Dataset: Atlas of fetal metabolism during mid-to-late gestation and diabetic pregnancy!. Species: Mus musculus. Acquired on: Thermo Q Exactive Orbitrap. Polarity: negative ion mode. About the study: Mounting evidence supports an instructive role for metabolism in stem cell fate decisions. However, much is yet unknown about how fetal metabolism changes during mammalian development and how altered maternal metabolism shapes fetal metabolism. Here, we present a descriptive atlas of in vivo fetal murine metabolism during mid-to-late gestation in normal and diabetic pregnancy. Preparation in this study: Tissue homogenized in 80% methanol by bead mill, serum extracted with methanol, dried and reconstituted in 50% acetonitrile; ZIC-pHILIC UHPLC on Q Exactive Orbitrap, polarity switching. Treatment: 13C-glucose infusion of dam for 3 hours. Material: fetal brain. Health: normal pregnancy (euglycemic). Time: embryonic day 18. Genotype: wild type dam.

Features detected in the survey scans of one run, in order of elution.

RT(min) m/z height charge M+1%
6.92 369.065 7.1e4 - -
6.92 195.057 6.6e4 - -
6.92 177.039 6.6e4 - -
6.92 415.101 5.4e4 - -
6.92 425.133 4.2e4 - -
6.92 381.070 2.7e4 - -
6.92 230.065 2.7e4 - -
6.98 306.085 1.8e5 - -
6.98 314.017 1.8e5 - -
6.98 320.064 1.6e5 - -
6.98 334.080 1.2e5 - -
6.98 231.097 9.0e4 - -
6.98 182.971 7.5e4 - -
6.98 383.098 5.6e4 - -
6.98 221.065 4.5e4 - -
6.98 207.013 2.0e4 - -
7.03 207.988 9.6e4 - -
7.08 123.984 1.7e5 - -
7.08 168.041 1.1e5 - -
7.08 152.994 1.0e5 - -
7.08 254.033 1.0e5 - -
7.08 881.163 6.5e4 - -
7.13 756.151 1.8e5 - -
7.13 226.047 1.7e5 - -
7.13 299.100 1.2e5 - -
7.13 128.006 1.1e5 - -
7.13 125.986 9.8e4 - -
7.13 149.985 9.2e4 - -
7.13 460.108 4.7e4 - -
7.17 106.979 1.7e5 - -
7.17 167.995 1.6e5 - -
7.17 334.043 1.2e5 - -
7.17 81.951 1.2e5 - -
7.17 78.957 9.3e4 - -
7.17 93.971 8.9e4 - -
7.17 253.012 8.6e4 - -
7.17 253.021 7.5e4 - -
7.17 585.121 6.5e4 - -
7.22 637.193 1.7e5 - -
7.22 248.967 1.5e5 - -
7.22 423.093 1.4e5 - -
7.22 757.127 1.2e5 - -
7.22 369.092 8.0e4 - -
7.22 70.014 4.7e4 - -
7.27 550.065 1.7e5 - -
7.27 124.115 1.2e5 - -
7.27 337.088 1.1e5 - -
7.27 249.046 1.1e5 - -
7.27 382.061 1.0e5 - -
7.27 236.003 9.8e4 - -
7.27 242.078 7.3e4 - -
7.32 88.048 1.8e5 - -
7.32 402.162 1.7e5 - -
7.32 88.061 1.5e5 - -
7.32 131.033 1.5e5 - -
7.32 88.017 1.4e5 - -
7.32 88.033 1.2e5 - -
7.32 341.071 1.1e5 - -
7.32 892.255 9.0e4 - -
7.32 918.182 8.4e4 - -
7.37 175.001 1.9e5 - -
7.37 432.125 1.9e5 - -
7.37 316.144 1.7e5 - -
7.37 277.057 1.7e5 - -
7.37 185.074 1.5e5 - -
7.37 145.107 1.4e5 - -
7.37 321.103 1.3e5 - -
7.37 341.148 1.1e5 - -
7.37 145.072 8.6e4 - -
7.37 319.077 8.6e4 - -
7.37 228.080 8.4e4 - -
7.37 118.039 8.2e4 - -
7.37 311.060 7.9e4 - -
7.37 85.999 7.5e4 - -
7.37 278.032 6.7e4 - -
7.37 91.242 5.9e4 - -
7.37 73.567 5.7e4 - -
7.42 152.042 2.0e5 - -
7.42 88.047 1.9e5 - -
7.42 119.033 1.8e5 - -
7.42 238.019 1.7e5 - -
7.42 121.039 1.5e5 - -
7.42 304.077 1.3e5 - -
7.42 407.199 1.3e5 - -
7.42 73.568 1.1e5 - -
7.42 322.087 9.8e4 - -
7.42 292.057 9.6e4 - -
7.42 125.016 9.0e4 - -
7.42 83.012 8.5e4 - -
7.42 325.123 8.2e4 - -
7.42 180.058 7.0e4 - -
7.42 522.085 6.3e4 - -
7.42 298.112 6.2e4 - -
7.42 96.976 6.2e4 - -
7.48 113.034 2.0e5 - -
7.48 145.080 1.8e5 - -
7.48 130.078 1.0e5 - -
7.48 125.034 1.0e5 - -
7.48 808.166 1.0e5 - -
7.48 838.129 1.0e5 - -
